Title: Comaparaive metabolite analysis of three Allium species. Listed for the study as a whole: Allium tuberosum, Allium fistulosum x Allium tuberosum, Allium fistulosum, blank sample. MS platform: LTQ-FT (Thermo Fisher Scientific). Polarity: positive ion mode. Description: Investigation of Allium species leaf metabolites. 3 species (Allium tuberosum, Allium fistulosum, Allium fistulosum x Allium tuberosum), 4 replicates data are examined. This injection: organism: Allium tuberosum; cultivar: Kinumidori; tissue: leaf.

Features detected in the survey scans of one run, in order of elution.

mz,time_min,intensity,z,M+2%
380.033,3.41,3.3e4,-,-
312.999,3.41,2.7e4,-,-
811.886,3.41,1.2e4,-,-
267.951,3.48,5.4e4,-,-
818.968,3.51,1.4e4,-,-
265.954,3.56,8.2e4,-,-
570.828,3.56,7.3e4,2,-
1361.770,3.56,5.5e4,-,-
1118.730,3.56,3.8e4,-,-
313.992,3.56,3.2e4,-,-
609.313,3.56,3.1e4,1,-
811.342,3.56,2.5e4,-,-
540.940,3.56,2.3e4,-,-
1254.540,3.56,1.9e4,-,-
1104.713,3.56,1.9e4,-,-
810.282,3.56,1.8e4,-,-
1217.516,3.56,1.8e4,1,-
819.918,3.56,1.8e4,-,-
835.413,3.56,1.7e4,-,-
269.948,3.56,1.7e4,-,-
609.229,3.56,1.6e4,-,-
810.305,3.56,1.6e4,2,-
811.877,3.56,1.6e4,-,-
609.220,3.56,1.5e4,-,-
817.006,3.56,1.4e4,-,-
818.939,3.56,1.2e4,-,-
821.408,3.58,1.4e4,-,-
265.954,3.60,5.1e4,-,-
1081.559,3.70,1.5e4,-,-
379.039,3.73,1.8e4,-,-
236.184,3.75,7.5e4,-,-
810.452,3.75,7.3e4,2,-
380.033,3.75,5.9e4,-,-
819.420,3.75,5.0e4,-,-
834.413,3.75,3.7e4,2,-
571.330,3.75,3.4e4,-,-
540.606,3.75,3.1e4,-,-
816.971,3.75,3.1e4,-,-
553.254,3.75,2.9e4,1,-
415.199,3.75,2.8e4,-,-
818.399,3.75,2.7e4,2,-
547.937,3.75,2.7e4,3,-
269.948,3.75,2.5e4,-,-
1185.658,3.75,2.5e4,-,-
480.985,3.75,2.5e4,-,-
1114.520,3.75,2.4e4,2,-
811.942,3.75,2.4e4,-,-
1081.227,3.75,2.3e4,-,-
830.896,3.75,2.2e4,-,-
607.267,3.75,2.1e4,-,-
478.988,3.75,2.1e4,-,-
811.891,3.75,2.0e4,-,-
539.625,3.75,1.9e4,-,-
812.977,3.75,1.9e4,-,-
579.272,3.75,1.8e4,-,-
570.318,3.75,1.5e4,2,-
267.952,3.80,5.0e4,-,-
309.993,3.97,2.6e4,-,-
309.004,3.99,5.7e4,-,-
818.969,3.99,1.5e4,-,-
821.900,4.02,1.6e4,-,-
376.038,4.04,7.2e4,-,-
376.040,4.14,8.4e4,-,-
265.955,4.14,4.9e4,-,-
986.312,4.17,1.4e4,-,-
541.283,4.17,1.2e4,-,-
309.993,4.19,2.1e4,1,-
579.272,4.19,1.2e4,-,-
307.994,4.24,2.0e4,-,-
819.918,4.24,1.3e4,-,-
311.002,4.29,6.5e4,-,-
236.185,4.29,4.8e4,-,-
310.002,4.29,4.2e4,-,-
309.994,4.29,3.6e4,-,-
312.998,4.34,2.1e4,-,-
265.954,4.36,6.6e4,-,-
984.317,4.39,1.7e4,-,-
307.993,4.41,1.7e4,-,-
1147.083,4.41,1.2e4,-,-
609.313,4.46,2.6e4,-,-
541.281,4.46,1.6e4,-,-
820.154,4.46,1.2e4,-,-
816.971,4.48,2.0e4,-,-
267.952,4.56,5.0e4,-,-
236.185,4.56,5.0e4,-,-
312.999,4.56,2.1e4,-,-
844.462,4.56,1.3e4,-,-
267.951,4.65,5.8e4,-,-
553.932,4.65,1.9e4,-,-
548.272,4.65,1.7e4,-,-
810.481,4.65,1.5e4,-,-
379.039,4.65,1.4e4,-,-
818.999,4.68,5.6e4,-,-
309.005,4.70,6.5e4,-,-
553.253,4.73,1.5e4,-,-
267.951,4.78,5.5e4,-,-
415.450,4.80,1.3e4,-,-
380.033,4.83,2.9e4,-,-
814.973,4.83,1.7e4,-,-
816.971,4.85,2.3e4,-,-
810.474,4.87,1.3e4,-,-
1254.541,4.90,1.7e4,-,-
415.199,4.95,2.1e4,-,-
265.954,4.97,7.6e4,-,-
812.423,4.97,5.1e4,-,-
415.450,4.97,2.1e4,-,-
267.951,5.02,7.0e4,-,-
571.330,5.02,1.9e4,-,-
1220.571,5.02,1.8e4,-,-
1362.780,5.02,1.5e4,-,-
829.372,5.02,1.2e4,1,-
609.229,5.12,1.2e4,-,-
540.948,5.17,5.5e4,3,-
236.184,5.17,5.0e4,-,-
235.183,5.17,3.7e4,-,-
1362.268,5.17,3.2e4,-,-
625.278,5.17,3.0e4,-,-
553.931,5.17,2.9e4,-,-
609.313,5.17,2.8e4,-,-
810.475,5.17,2.5e4,-,-
1081.228,5.17,2.3e4,-,-
415.449,5.17,2.0e4,-,-
810.306,5.17,2.0e4,2,-
821.902,5.17,1.9e4,-,-
641.272,5.17,1.8e4,-,-
819.919,5.17,1.6e4,-,-
811.942,5.17,1.6e4,-,-
1218.519,5.17,1.5e4,-,-
579.271,5.19,1.6e4,-,-
986.313,5.29,1.3e4,-,-
860.965,5.41,1.4e4,-,-
265.954,5.43,7.9e4,-,-
267.951,5.43,6.1e4,-,-
548.272,5.43,1.7e4,-,-
811.889,5.43,1.3e4,-,-
817.006,5.46,1.2e4,-,-
553.931,5.51,2.0e4,-,-
818.969,5.51,1.6e4,-,-
480.985,5.51,1.3e4,-,-
311.999,5.56,1.4e4,-,-
610.295,5.60,6.0e4,-,-
553.254,5.60,1.4e4,-,-
309.004,5.63,7.8e4,-,-
811.388,5.63,3.2e4,-,-
380.033,5.63,3.2e4,-,-
415.450,5.63,1.8e4,-,-
829.374,5.63,1.8e4,-,-
821.912,5.63,1.8e4,-,-
830.895,5.65,1.4e4,-,-
816.955,5.70,1.2e4,-,-
311.998,5.75,1.5e4,-,-
844.462,5.77,1.3e4,-,-
307.997,5.80,2.5e4,-,-
376.038,5.85,6.5e4,-,-
236.184,5.85,3.6e4,-,-
1104.714,5.90,1.2e4,-,-
309.004,5.92,6.0e4,-,-
553.932,5.92,1.8e4,-,-
858.968,5.92,1.3e4,-,-
309.005,6.00,6.3e4,1,109
307.997,6.02,3.8e4,1,95
265.954,6.07,6.6e4,-,-
811.388,6.07,2.9e4,-,-
829.876,6.07,1.3e4,-,-
553.254,6.07,1.2e4,-,-
1361.770,6.09,2.5e4,-,-
986.313,6.09,1.3e4,-,-
1140.664,6.12,2.9e4,-,-
249.206,6.23,6.7e4,-,-
490.176,6.23,3.5e4,-,-
462.181,6.29,7.9e4,-,-
657.244,6.29,2.8e4,-,-
610.210,6.29,1.4e4,-,-
207.159,6.29,1.3e4,-,-
353.084,6.32,4.7e4,-,-
332.155,6.32,3.1e4,-,-
505.085,6.35,2.3e4,-,-
235.181,6.38,8.1e4,-,-
1189.432,6.38,3.8e4,1,-
350.290,6.38,1.4e4,-,-
249.206,6.41,8.0e4,-,-
325.993,6.41,2.9e4,-,-
811.917,6.41,2.0e4,-,-
465.127,6.41,1.7e4,-,-
198.185,6.41,1.4e4,-,-
463.130,6.44,7.2e4,-,-
285.118,6.44,7.2e4,-,-
320.978,6.44,1.9e4,-,-
241.074,6.44,1.4e4,-,-
611.167,6.47,1.9e4,-,-
157.097,6.50,4.0e4,-,-
609.259,6.50,1.6e4,-,-
810.875,6.50,1.3e4,-,-
490.177,6.53,5.9e4,-,-
360.155,6.53,2.5e4,-,-
505.176,6.56,6.5e4,-,-
523.187,6.56,6.0e4,-,-
1386.497,6.56,4.2e4,-,-
236.184,6.56,2.4e4,-,-
1495.669,6.56,2.1e4,-,-
